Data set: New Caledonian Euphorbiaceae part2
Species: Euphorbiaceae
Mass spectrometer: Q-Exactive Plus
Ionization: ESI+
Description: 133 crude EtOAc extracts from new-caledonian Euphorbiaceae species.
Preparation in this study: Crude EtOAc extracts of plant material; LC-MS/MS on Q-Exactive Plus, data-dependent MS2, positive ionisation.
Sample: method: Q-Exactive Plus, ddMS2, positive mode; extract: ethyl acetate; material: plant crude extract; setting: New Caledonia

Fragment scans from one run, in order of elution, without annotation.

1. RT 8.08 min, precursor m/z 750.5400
ProductMz = 749.5386 750.5421
norm. int. = 100.0 76.7

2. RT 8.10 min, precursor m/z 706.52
ProductMz = 705.5126 706.5157
norm. int. = 100.0 69.1

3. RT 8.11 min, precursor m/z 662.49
ProductMz = 661.4863 662.4897
norm. int. = 100.0 83.4

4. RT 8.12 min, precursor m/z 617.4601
ProductMz = 617.4605
norm. int. = 100.0

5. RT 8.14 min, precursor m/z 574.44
ProductMz = 573.4340 574.4374
norm. int. = 100.0 77.4

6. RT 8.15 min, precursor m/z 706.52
ProductMz = 63.8370 63.8412 706.5160
norm. int. = 1.8 5.5 100.0

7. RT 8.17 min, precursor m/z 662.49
ProductMz = 64.0189 64.0228 662.4902
norm. int. = 1.8 1.8 100.0

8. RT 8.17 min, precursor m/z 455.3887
ProductMz = 69.0706 81.0705 83.0861 95.0861 97.1017 107.0860 109.1016 119.0858 121.1015 123.1171 135.1171 147.1170 149.0964 149.1327 161.1326 163.1483 315.2684 455.3888
norm. int. = 14.8 10.7 12.0 15.3 9.8 20.7 17.7 11.9 20.7 11.5 11.9 9.8 12.0 16.2 15.2 15.3 30.6 100.0

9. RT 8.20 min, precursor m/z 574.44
ProductMz = 64.4464 574.4378
norm. int. = 2.3 100.0

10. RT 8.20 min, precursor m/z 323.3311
ProductMz = 55.0550 57.0707 63.9547 67.0550 69.0706 71.0499 71.0862 81.0705 83.0862 85.1018 95.0861 97.1017 99.0812 109.1016 111.1173 123.1172 137.1326 151.1481
norm. int. = 16.0 54.1 5.9 20.3 55.0 9.5 41.4 56.2 50.6 19.4 100.0 40.6 8.6 98.2 17.9 48.2 16.2 7.7

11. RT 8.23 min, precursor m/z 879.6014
ProductMz = 441.3723 595.3300 596.3346 879.6013
norm. int. = 3.0 3.4 1.2 100.0

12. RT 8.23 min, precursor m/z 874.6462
ProductMz = 69.0705 71.0860 73.0653 85.1017 87.0445 89.0601 95.0860 133.0860 311.2943 312.2976
norm. int. = 1.1 1.7 1.0 1.1 3.3 23.1 1.3 6.5 100.0 13.5

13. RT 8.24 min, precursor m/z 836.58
ProductMz = 551.3043 552.3085 836.5785
norm. int. = 3.8 0.9 100.0

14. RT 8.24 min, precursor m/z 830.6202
ProductMz = 71.0862 83.0860 85.1016 87.0446 89.0602 95.0858 133.0861 311.2944 312.2978
norm. int. = 1.3 1.0 1.1 2.4 24.7 1.4 6.8 100.0 14.5

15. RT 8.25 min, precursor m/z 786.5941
ProductMz = 57.0705 71.0861 83.0860 87.0446 89.0602 95.0859 97.1017 133.0860 184.0734 311.2944 312.2977
norm. int. = 1.8 1.1 1.1 2.2 21.9 1.2 1.0 6.4 2.5 100.0 13.1

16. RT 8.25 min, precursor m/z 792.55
ProductMz = 96.7750 507.2770 792.5523
norm. int. = 1.4 4.1 100.0

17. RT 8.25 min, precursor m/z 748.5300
ProductMz = 463.2521 464.2548 748.5261
norm. int. = 3.8 1.3 100.0

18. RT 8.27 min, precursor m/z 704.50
ProductMz = 419.2258 420.2284 704.4999
norm. int. = 3.3 1.3 100.0

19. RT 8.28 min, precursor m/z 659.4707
ProductMz = 375.1989 376.2022 659.4705
norm. int. = 2.9 0.8 100.0

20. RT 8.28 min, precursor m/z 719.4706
ProductMz = 66.0597 95.0179 143.0643 147.0490 311.2954 719.4690
norm. int. = 3.0 3.1 3.3 3.0 18.0 100.0

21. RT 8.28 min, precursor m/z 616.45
ProductMz = 331.1728 332.1753 616.4478
norm. int. = 3.1 0.8 100.0

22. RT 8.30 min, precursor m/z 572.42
ProductMz = 287.1457 288.1493 572.4207
norm. int. = 3.4 0.8 100.0

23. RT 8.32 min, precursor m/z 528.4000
ProductMz = 243.1203 528.3954
norm. int. = 2.9 100.0

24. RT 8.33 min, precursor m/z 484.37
ProductMz = 64.0092 199.0944 484.3691
norm. int. = 3.7 1.4 100.0

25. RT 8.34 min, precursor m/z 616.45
ProductMz = 63.8922 63.8959 63.8978 331.1729 332.1768 616.4482
norm. int. = 2.2 1.8 0.8 3.2 0.8 100.0

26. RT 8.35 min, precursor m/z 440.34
ProductMz = 69.0706 81.0705 95.0860 107.0860 109.1015 121.1016 123.1172 147.1166 440.3428
norm. int. = 1.2 1.4 3.2 2.2 3.0 2.6 1.2 1.3 100.0

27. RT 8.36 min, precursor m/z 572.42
ProductMz = 63.9690 287.1463 572.4211
norm. int. = 3.4 3.5 100.0

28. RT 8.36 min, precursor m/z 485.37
ProductMz = 89.0602 485.3770
norm. int. = 0.7 100.0

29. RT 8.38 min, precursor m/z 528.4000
ProductMz = 64.0999 243.1203 528.3950
norm. int. = 2.7 2.4 100.0

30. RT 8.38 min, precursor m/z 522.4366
ProductMz = 57.0705 64.0911 64.0950 69.0705 71.0860 85.1015 89.0602 95.0859 133.0859 311.2943 312.2977
norm. int. = 2.1 1.1 1.2 1.2 1.8 1.0 4.8 1.6 1.8 100.0 13.4

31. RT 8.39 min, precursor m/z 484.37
ProductMz = 57.0705 89.0603 199.0941 484.3690
norm. int. = 1.1 1.4 1.6 100.0

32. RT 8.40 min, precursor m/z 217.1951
ProductMz = 69.0704 81.0704 93.0701 95.0859 105.0701 107.0858 109.1014 119.0857 121.1013 123.1170 133.1013 135.1168 147.1168 159.1171 161.1324 175.1481 189.1638 217.1950
norm. int. = 18.1 23.2 11.2 76.1 20.1 38.7 53.9 20.0 42.6 23.5 17.0 10.2 39.4 7.4 62.0 12.0 9.0 100.0

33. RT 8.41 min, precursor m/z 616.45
ProductMz = 63.8941 63.8977 89.0602 95.0862 331.1730 332.1768 616.4478
norm. int. = 0.8 2.5 1.7 0.8 2.7 0.9 100.0

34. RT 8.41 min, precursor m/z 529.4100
ProductMz = 57.0706 71.0861 89.0602 529.4057
norm. int. = 0.6 0.6 1.0 100.0

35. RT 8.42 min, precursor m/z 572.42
ProductMz = 64.0607 89.0602 287.1461 572.4209
norm. int. = 2.4 1.6 3.4 100.0

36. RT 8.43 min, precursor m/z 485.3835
ProductMz = 57.0706 89.0603 485.3806
norm. int. = 0.7 1.3 100.0

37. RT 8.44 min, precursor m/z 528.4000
ProductMz = 89.0604 243.1203 528.3952
norm. int. = 1.9 2.9 100.0

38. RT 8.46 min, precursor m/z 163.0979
ProductMz = 54.0346 68.0502 81.0452 82.0532 95.0607 97.0764 107.0857 110.0717 113.9639 120.0559 121.0640 121.0760 122.0715 123.0804 136.0869 140.0817 146.0713 163.0978
norm. int. = 94.8 4.8 77.0 5.4 12.2 5.4 4.8 4.1 13.2 5.5 8.0 6.5 97.0 8.0 38.3 7.6 4.4 100.0

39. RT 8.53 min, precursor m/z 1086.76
ProductMz = 1085.7544 1086.7571
norm. int. = 81.5 100.0

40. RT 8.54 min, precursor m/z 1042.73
ProductMz = 1041.7266 1042.7292
norm. int. = 89.1 100.0

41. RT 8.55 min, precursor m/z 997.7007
ProductMz = 997.7005
norm. int. = 100.0

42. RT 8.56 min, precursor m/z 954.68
ProductMz = 953.6733 954.6766
norm. int. = 98.7 100.0

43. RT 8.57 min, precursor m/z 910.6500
ProductMz = 909.6494 910.6523
norm. int. = 100.0 99.3

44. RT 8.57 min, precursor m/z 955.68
ProductMz = 954.6788 955.6810
norm. int. = 100.0 62.4

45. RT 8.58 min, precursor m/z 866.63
ProductMz = 865.6220 866.6256
norm. int. = 90.8 100.0

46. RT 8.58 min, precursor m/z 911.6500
ProductMz = 910.6517 911.6547
norm. int. = 100.0 61.9

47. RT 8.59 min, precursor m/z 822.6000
ProductMz = 821.5973 822.6005
norm. int. = 90.3 100.0

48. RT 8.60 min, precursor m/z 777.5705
ProductMz = 777.5700
norm. int. = 100.0

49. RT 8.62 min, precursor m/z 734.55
ProductMz = 733.5436 734.5471
norm. int. = 100.0 83.8

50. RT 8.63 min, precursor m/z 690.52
ProductMz = 689.5185 690.5216
norm. int. = 100.0 77.7

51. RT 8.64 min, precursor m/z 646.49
ProductMz = 645.4892 646.4926
norm. int. = 100.0 74.3

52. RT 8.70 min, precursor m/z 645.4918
ProductMz = 64.0896 645.4918
norm. int. = 1.8 100.0

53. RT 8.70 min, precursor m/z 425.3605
ProductMz = 63.8875 63.8904 81.0705 95.0859 425.3604
norm. int. = 6.3 1.0 0.5 0.5 100.0

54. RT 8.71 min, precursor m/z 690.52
ProductMz = 689.5178 690.5209
norm. int. = 100.0 75.0

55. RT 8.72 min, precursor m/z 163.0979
ProductMz = 54.0346 68.0502 81.0453 82.0532 83.0610 95.0608 97.0765 113.9642 120.0560 121.0643 121.0763 122.0716 123.0751 123.0792 136.0870 140.0818 146.0714 163.0979
norm. int. = 99.1 2.6 69.1 5.0 2.6 10.0 4.6 4.9 2.7 8.7 4.8 100.0 3.2 5.2 44.4 6.1 3.8 90.7

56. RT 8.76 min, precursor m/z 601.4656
ProductMz = 89.0603 601.4648
norm. int. = 1.7 100.0

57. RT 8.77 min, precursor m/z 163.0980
ProductMz = 54.0346 68.0501 81.0453 82.0531 95.0608 97.0765 110.0717 113.9640 120.0559 121.0641 121.0763 122.0715 123.0791 136.0870 137.0912 140.0820 146.0713 163.0979
norm. int. = 97.7 3.7 70.7 5.0 12.7 4.2 3.1 7.5 3.1 7.2 6.2 100.0 6.5 45.2 2.6 6.1 3.8 97.8

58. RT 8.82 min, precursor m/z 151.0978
ProductMz = 67.0297 68.0332 68.0500 69.0453 70.0656 82.0656 83.0608 84.0561 95.0608 97.0763 109.0765 110.0716 111.0794 122.0714 124.0871 134.0712 135.0915 151.0977
norm. int. = 8.6 3.9 12.9 11.7 3.7 5.5 10.4 5.2 4.2 5.9 17.2 48.9 71.3 5.6 17.9 11.5 4.7 100.0

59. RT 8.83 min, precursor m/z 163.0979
ProductMz = 54.0345 68.0501 81.0452 82.0531 83.0608 95.0608 97.0764 109.0762 113.9639 120.0559 121.0636 121.0762 122.0714 123.0791 136.0869 140.0817 146.0712 163.0977
norm. int. = 82.9 3.2 69.4 5.3 2.8 11.6 4.4 2.7 5.6 3.3 7.1 6.6 95.8 6.0 46.2 6.1 5.0 100.0

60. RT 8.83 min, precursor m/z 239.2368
ProductMz = 55.0549 57.0706 58.0738 67.0548 69.0704 71.0861 72.0894 81.0703 83.0860 85.0653 85.1016 89.0600 95.0859 96.0894 97.1015 99.0808 109.1014 123.1169
norm. int. = 18.6 100.0 4.3 34.7 24.5 62.3 1.4 49.3 30.8 5.1 28.3 5.5 70.4 3.8 13.0 2.6 23.9 4.3
